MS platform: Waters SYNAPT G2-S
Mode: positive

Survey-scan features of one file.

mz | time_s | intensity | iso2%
485.2598 | 249 | 4.0e3 | -
588.3382 | 249 | 3.0e3 | -
320.9873 | 249 | 2.8e3 | -
724.0967 | 249 | 2.7e3 | -
661.2671 | 249 | 2.1e3 | -
296.0632 | 249 | 1.8e3 | -
289.0384 | 249 | 1.8e3 | -
586.3254 | 249 | 1.7e3 | -
677.2445 | 249 | 1.7e3 | -
327.0666 | 249 | 1.7e3 | -
282.2782 | 249 | 1.6e3 | -
177.0322 | 249 | 1.5e3 | -
181.0987 | 249 | 1.3e3 | -
628.1752 | 249 | 1.0e3 | -
125.0706 | 253 | 4.7e3 | -
166.0721 | 253 | 3.6e3 | -
563.2177 | 253 | 3.3e3 | -
452.2757 | 253 | 2.1e3 | -
576.3374 | 253 | 1.7e3 | -
668.1363 | 253 | 1.4e3 | -
522.2708 | 253 | 1.3e3 | -
547.3247 | 253 | 1.1e3 | -
646.3292 | 253 | 8.8e2 | -
583.3260 | 258 | 4.2e3 | -
420.2183 | 258 | 2.7e3 | -
254.1168 | 258 | 2.5e3 | -
241.1574 | 258 | 1.8e3 | -
688.1961 | 258 | 1.5e3 | -
519.2352 | 258 | 1.5e3 | -
430.2419 | 258 | 1.3e3 | -
443.3530 | 258 | 1.2e3 | -
309.2566 | 258 | 1.1e3 | -
502.2567 | 262 | 3.8e3 | -
339.2586 | 262 | 2.7e3 | -
354.1729 | 262 | 2.3e3 | -
395.2543 | 262 | 1.7e3 | -
229.1571 | 262 | 1.6e3 | -
411.2275 | 262 | 1.5e3 | -
171.1161 | 262 | 1.3e3 | -
295.2402 | 262 | 1.3e3 | -
253.1932 | 262 | 1.1e3 | -
277.1936 | 262 | 8.8e2 | -
137.1242 | 267 | 3.8e3 | -
169.0993 | 267 | 2.5e3 | -
198.9673 | 267 | 2.4e3 | -
135.0664 | 267 | 2.4e3 | -
137.1808 | 267 | 2.4e3 | -
360.2728 | 267 | 2.0e3 | -
179.0854 | 267 | 1.8e3 | -
485.2553 | 267 | 1.7e3 | -
210.1359 | 267 | 1.6e3 | -
517.3004 | 267 | 1.5e3 | -
241.1947 | 267 | 1.4e3 | -
137.3534 | 267 | 1.4e3 | -
368.1877 | 267 | 1.3e3 | -
462.2336 | 267 | 1.2e3 | -
200.9652 | 267 | 1.1e3 | -
414.2680 | 267 | 1.0e3 | -
690.2812 | 270 | 4.0e3 | -
335.0056 | 270 | 1.6e3 | -
500.2940 | 270 | 1.5e3 | -
547.1851 | 274 | 6.9e3 | -
235.0135 | 274 | 6.5e3 | -
137.1925 | 274 | 2.0e3 | -
585.3130 | 274 | 2.0e3 | -
137.2730 | 274 | 2.0e3 | -
556.2807 | 274 | 1.8e3 | -
137.1303 | 274 | 1.8e3 | -
137.3460 | 274 | 1.6e3 | -
219.0359 | 274 | 1.5e3 | -
174.9921 | 274 | 1.1e3 | -
137.2342 | 274 | 1.1e3 | -
824.5382 | 274 | 9.0e2 | -
159.0276 | 279 | 5.6e3 | -
311.0305 | 279 | 3.5e3 | -
381.2499 | 279 | 2.5e3 | -
531.2079 | 279 | 2.3e3 | -
705.1280 | 279 | 2.1e3 | -
212.9570 | 279 | 1.7e3 | -
429.3284 | 279 | 1.6e3 | -
274.2002 | 279 | 1.3e3 | -
181.0095 | 279 | 1.2e3 | -
548.2709 | 279 | 1.0e3 | -
728.2350 | 279 | 9.6e2 | -
501.2800 | 279 | 8.2e2 | -
602.2643 | 283 | 4.7e3 | -
309.0478 | 283 | 3.1e3 | -
293.0737 | 283 | 2.1e3 | -
271.0915 | 283 | 1.8e3 | -
780.1494 | 283 | 1.5e3 | -
531.1872 | 283 | 1.3e3 | -
175.0012 | 283 | 1.3e3 | -
824.5570 | 283 | 1.3e3 | -
409.2814 | 283 | 1.3e3 | -
321.1301 | 283 | 1.1e3 | -
116.1070 | 288 | 2.5e3 | -
586.2719 | 288 | 2.0e3 | -
122.0236 | 288 | 1.9e3 | -
687.2035 | 288 | 1.8e3 | -
291.0478 | 288 | 1.6e3 | -
515.5354 | 288 | 1.1e3 | -
348.3246 | 288 | 1.1e3 | -
201.1238 | 291 | 2.3e3 | -
660.2611 | 291 | 1.8e3 | -
677.2433 | 291 | 1.4e3 | -
485.2822 | 291 | 1.0e3 | -
213.1232 | 296 | 6.3e3 | -
230.2476 | 296 | 3.7e3 | -
546.2956 | 296 | 2.9e3 | -
751.2283 | 296 | 2.9e3 | -
594.2811 | 296 | 2.8e3 | -
240.2681 | 296 | 2.3e3 | -
228.1013 | 296 | 2.0e3 | -
176.1276 | 296 | 1.9e3 | -
476.3053 | 296 | 1.5e3 | -
368.4231 | 296 | 1.2e3 | -
670.3877 | 296 | 1.1e3 | -
503.1046 | 296 | 9.3e2 | -
580.3022 | 300 | 5.6e3 | -
632.4017 | 300 | 5.3e3 | -
721.5025 | 300 | 4.9e3 | -
268.2629 | 300 | 4.8e3 | -
564.3048 | 300 | 4.6e3 | -
835.2347 | 300 | 4.2e3 | -
296.2941 | 300 | 2.5e3 | -
486.3123 | 300 | 2.1e3 | -
343.2953 | 300 | 1.9e3 | -
181.1696 | 300 | 1.4e3 | -
571.3492 | 300 | 1.4e3 | -
427.3872 | 300 | 1.4e3 | -
358.1351 | 300 | 1.1e3 | -
608.3816 | 300 | 9.0e2 | -
430.3866 | 300 | 8.3e2 | -
834.5946 | 303 | 3.1e3 | -
324.3249 | 303 | 2.4e3 | -
512.3309 | 303 | 1.7e3 | -
185.0758 | 303 | 1.7e3 | -
732.5473 | 303 | 1.6e3 | -
572.3688 | 303 | 1.5e3 | -
327.1984 | 303 | 1.2e3 | -
212.2372 | 303 | 1.0e3 | -
332.2420 | 308 | 7.5e3 | -
574.3494 | 308 | 5.7e3 | -
431.2751 | 308 | 4.8e3 | -
268.1031 | 308 | 4.3e3 | -
173.0707 | 308 | 3.9e3 | -
391.2823 | 308 | 3.8e3 | -
632.2701 | 308 | 3.3e3 | -
578.2854 | 308 | 3.1e3 | -
149.0456 | 308 | 2.5e3 | -
563.2621 | 308 | 2.3e3 | -
612.2928 | 308 | 2.0e3 | -
602.3423 | 308 | 1.9e3 | -
196.1124 | 308 | 1.8e3 | -
497.2777 | 308 | 1.7e3 | -
496.3059 | 308 | 1.5e3 | -
496.3685 | 308 | 1.4e3 | -
371.3254 | 308 | 1.3e3 | -
243.9435 | 308 | 1.2e3 | -
552.3967 | 308 | 1.1e3 | -
248.1496 | 308 | 1.0e3 | -
306.3052 | 308 | 1.0e3 | -
131.0855 | 308 | 9.5e2 | -
786.5958 | 312 | 7.5e3 | 18
195.1128 | 312 | 6.4e3 | -
353.2460 | 312 | 6.4e3 | -
347.1831 | 312 | 4.3e3 | -
574.3132 | 312 | 2.9e3 | -
310.2004 | 312 | 2.3e3 | -
285.0969 | 312 | 2.0e3 | -
113.0344 | 312 | 2.0e3 | -
516.2904 | 312 | 1.7e3 | -
757.5508 | 312 | 1.6e3 | -
664.4540 | 312 | 1.6e3 | -
507.3607 | 312 | 1.4e3 | -
833.5848 | 312 | 1.4e3 | -
173.1318 | 312 | 1.3e3 | -
186.1056 | 312 | 1.3e3 | -
230.0953 | 312 | 1.2e3 | -
184.1692 | 312 | 1.1e3 | -
343.2624 | 312 | 1.1e3 | -
145.1010 | 312 | 1.1e3 | -
356.0689 | 312 | 1.0e3 | -
497.2972 | 312 | 9.6e2 | -
226.1797 | 317 | 7.2e3 | -
209.1535 | 317 | 6.2e3 | -
810.5950 | 317 | 5.7e3 | 22
615.0867 | 317 | 4.4e3 | -
155.0821 | 317 | 4.3e3 | -
243.0870 | 317 | 3.8e3 | -
371.2567 | 317 | 3.6e3 | -
194.0669 | 317 | 3.3e3 | -
577.1306 | 317 | 3.2e3 | -
169.1335 | 317 | 2.7e3 | -
836.2333 | 317 | 2.4e3 | -
640.4014 | 317 | 2.2e3 | -
429.0865 | 317 | 2.1e3 | -
308.1846 | 317 | 2.0e3 | -
401.1658 | 317 | 1.9e3 | -
697.1647 | 317 | 1.9e3 | -
226.1439 | 317 | 1.5e3 | -
201.1118 | 317 | 1.4e3 | -
523.4700 | 317 | 1.4e3 | -
756.5550 | 317 | 1.4e3 | -
385.1718 | 317 | 1.4e3 | -
325.2120 | 317 | 1.3e3 | -
687.3110 | 317 | 1.3e3 | -
551.4973 | 317 | 1.3e3 | -
562.2906 | 317 | 1.1e3 | -
119.0856 | 317 | 1.1e3 | -
416.2988 | 317 | 1.1e3 | -
359.2567 | 317 | 1.0e3 | -
399.3574 | 317 | 8.3e2 | -
201.1638 | 317 | 7.8e2 | -
552.2691 | 321 | 4.4e3 | -
530.3009 | 321 | 3.5e3 | -
666.3821 | 321 | 3.4e3 | -
330.2259 | 321 | 3.1e3 | -
834.6008 | 321 | 2.6e3 | -
334.0848 | 321 | 1.8e3 | -
363.2155 | 321 | 1.8e3 | -
314.1493 | 321 | 1.7e3 | -
785.5727 | 321 | 1.5e3 | -
341.0164 | 321 | 1.4e3 | -
297.2172 | 321 | 1.4e3 | -
246.1808 | 321 | 1.4e3 | -
229.1190 | 321 | 1.4e3 | -
175.1482 | 321 | 8.7e2 | -
245.1524 | 321 | 8.2e2 | -
508.3003 | 326 | 7.0e3 | -
126.0663 | 326 | 7.0e3 | -
688.3410 | 326 | 5.6e3 | -
249.1339 | 326 | 4.7e3 | -
106.0499 | 326 | 4.3e3 | -
608.2339 | 326 | 3.8e3 | -
441.2385 | 326 | 3.1e3 | -
592.2617 | 326 | 2.3e3 | -
193.0972 | 326 | 2.2e3 | -
762.2148 | 326 | 2.0e3 | -
807.1289 | 326 | 1.9e3 | -
151.0866 | 326 | 1.1e3 | -
664.3422 | 329 | 7.4e3 | -
528.2697 | 329 | 6.0e3 | -
644.3725 | 329 | 4.7e3 | -
564.2651 | 329 | 4.7e3 | -
584.2366 | 329 | 4.5e3 | -
421.2693 | 329 | 3.2e3 | -
155.9740 | 329 | 2.8e3 | -
211.1076 | 329 | 2.3e3 | -
459.2463 | 329 | 2.0e3 | -
824.5461 | 329 | 1.8e3 | -
258.1698 | 329 | 1.8e3 | -
221.0586 | 329 | 1.2e3 | -
133.0857 | 329 | 1.0e3 | -
515.5341 | 329 | 9.5e2 | -
629.3100 | 329 | 8.8e2 | -
415.0350 | 329 | 8.2e2 | -
642.3572 | 333 | 4.1e3 | -
547.3286 | 333 | 4.0e3 | -
627.2904 | 333 | 3.5e3 | -
492.2752 | 333 | 3.2e3 | -
314.0894 | 333 | 2.8e3 | -
393.1565 | 333 | 2.3e3 | -
318.2260 | 333 | 2.0e3 | -
209.1716 | 333 | 1.3e3 | -
752.2326 | 333 | 1.0e3 | -
221.1379 | 333 | 9.4e2 | -
287.2361 | 338 | 4.8e3 | -
697.2119 | 338 | 3.5e3 | -
544.2650 | 338 | 2.9e3 | -
429.3200 | 338 | 1.8e3 | -
135.0916 | 338 | 1.6e3 | -
252.1726 | 338 | 1.3e3 | -
170.1651 | 338 | 1.0e3 | -
203.1797 | 338 | 9.8e2 | -
133.1014 | 338 | 8.9e2 | -
212.2002 | 338 | 8.9e2 | -
677.2411 | 341 | 5.4e3 | -
173.0924 | 341 | 4.2e3 | -
363.2867 | 341 | 4.0e3 | -
317.0621 | 341 | 3.6e3 | -
681.2375 | 341 | 3.5e3 | -
155.0103 | 341 | 3.3e3 | -
633.3548 | 341 | 3.0e3 | -
374.2521 | 341 | 2.5e3 | -
587.2911 | 341 | 2.0e3 | -
614.3062 | 341 | 2.0e3 | -
532.3009 | 341 | 1.5e3 | -
601.3330 | 341 | 1.4e3 | -
439.2900 | 341 | 1.2e3 | -
346.3095 | 341 | 1.1e3 | -
285.3330 | 341 | 9.4e2 | -
265.1548 | 341 | 9.1e2 | -
637.2704 | 346 | 5.4e3 | -
125.1074 | 346 | 4.4e3 | -
298.1750 | 346 | 2.4e3 | -
536.2352 | 346 | 2.0e3 | -
687.2000 | 346 | 2.0e3 | -
323.1955 | 346 | 2.0e3 | -
327.2883 | 346 | 1.9e3 | -
601.2748 | 346 | 1.7e3 | -
406.3774 | 346 | 1.4e3 | -
569.3062 | 346 | 1.3e3 | -
696.4306 | 346 | 1.1e3 | -
371.2256 | 346 | 1.0e3 | -
184.1807 | 346 | 8.9e2 | -
430.3866 | 346 | 8.2e2 | -
237.1959 | 346 | 7.1e2 | -
369.3835 | 346 | 6.7e2 | -
224.1278 | 350 | 1.3e3 | -
659.2108 | 350 | 1.1e3 | -
250.1905 | 350 | 1.1e3 | -
588.3489 | 350 | 1.0e3 | -
368.4232 | 350 | 9.1e2 | -
198.1599 | 350 | 8.7e2 | -
182.1903 | 350 | 8.4e2 | -
402.2842 | 350 | 8.0e2 | -
763.2124 | 350 | 6.5e2 | -
155.0815 | 355 | 7.0e3 | -
335.0667 | 355 | 5.9e3 | -
295.0739 | 355 | 4.7e3 | -
271.0736 | 355 | 4.5e3 | -
166.0320 | 355 | 4.3e3 | -
161.1074 | 355 | 4.1e3 | -
166.0860 | 355 | 4.1e3 | -
199.1077 | 355 | 3.1e3 | -
125.0708 | 355 | 3.0e3 | -
225.0690 | 355 | 2.9e3 | -
181.0968 | 355 | 2.9e3 | -
149.0596 | 355 | 2.8e3 | -
337.2735 | 355 | 2.7e3 | -
579.2904 | 355 | 2.2e3 | -
633.2386 | 355 | 2.1e3 | -
561.2800 | 355 | 2.1e3 | -
322.2113 | 355 | 1.8e3 | -
187.1457 | 355 | 1.7e3 | -
102.0915 | 355 | 1.7e3 | -
140.0166 | 355 | 1.5e3 | -
426.3176 | 355 | 1.4e3 | -
670.3315 | 355 | 1.1e3 | -
118.0651 | 355 | 9.6e2 | -
194.1171 | 355 | 8.6e2 | -
595.2824 | 358 | 5.6e3 | -
646.3311 | 358 | 2.3e3 | -
649.2115 | 358 | 2.3e3 | -
174.1480 | 358 | 1.8e3 | -
131.0490 | 358 | 1.6e3 | -
137.0707 | 358 | 1.4e3 | -
372.2361 | 358 | 9.9e2 | -
111.0915 | 358 | 8.6e2 | -
259.1692 | 358 | 6.7e2 | -
164.0563 | 362 | 6.2e3 | -
309.2167 | 362 | 2.2e3 | -
258.2785 | 362 | 2.1e3 | -
194.1542 | 362 | 1.9e3 | -
414.1505 | 362 | 1.7e3 | -
185.0985 | 362 | 8.1e2 | -
149.0231 | 362 | 8.0e2 | -
266.1383 | 367 | 3.9e3 | -
594.1580 | 367 | 3.4e3 | -
570.2463 | 367 | 3.1e3 | -
118.0862 | 367 | 2.7e3 | -
598.3330 | 367 | 2.6e3 | -
358.1668 | 367 | 1.4e3 | -
229.1548 | 367 | 1.3e3 | -
341.2463 | 367 | 1.3e3 | -
348.3249 | 367 | 1.1e3 | -
112.8958 | 367 | 9.6e2 | -
222.1695 | 367 | 8.8e2 | -
388.3911 | 367 | 8.1e2 | -
162.0912 | 367 | 6.9e2 | -
176.1282 | 367 | 6.7e2 | -
187.1075 | 371 | 6.9e3 | -
420.1335 | 371 | 5.3e3 | -
127.1227 | 371 | 4.0e3 | -
141.0666 | 371 | 2.5e3 | -
188.0701 | 371 | 2.1e3 | -
441.2149 | 371 | 2.0e3 | -
132.1017 | 371 | 1.9e3 | -
352.2065 | 371 | 1.3e3 | -
155.1176 | 371 | 1.3e3 | -
625.3593 | 371 | 1.3e3 | -
402.1577 | 371 | 1.2e3 | -
365.1556 | 371 | 1.1e3 | -
497.2735 | 371 | 9.7e2 | -
321.1305 | 371 | 8.6e2 | -
343.2930 | 371 | 8.5e2 | -
592.2624 | 375 | 6.9e3 | -
152.0565 | 375 | 5.3e3 | -
564.2669 | 375 | 3.1e3 | -
311.2363 | 375 | 2.7e3 | -
293.2253 | 375 | 1.2e3 | -
180.1492 | 375 | 1.1e3 | -
146.1175 | 375 | 9.3e2 | -
525.3737 | 375 | 8.9e2 | -
231.0865 | 375 | 8.6e2 | -
508.3005 | 379 | 7.7e3 | -
528.2692 | 379 | 6.0e3 | -
843.1941 | 379 | 5.7e3 | -
153.0406 | 379 | 5.2e3 | -
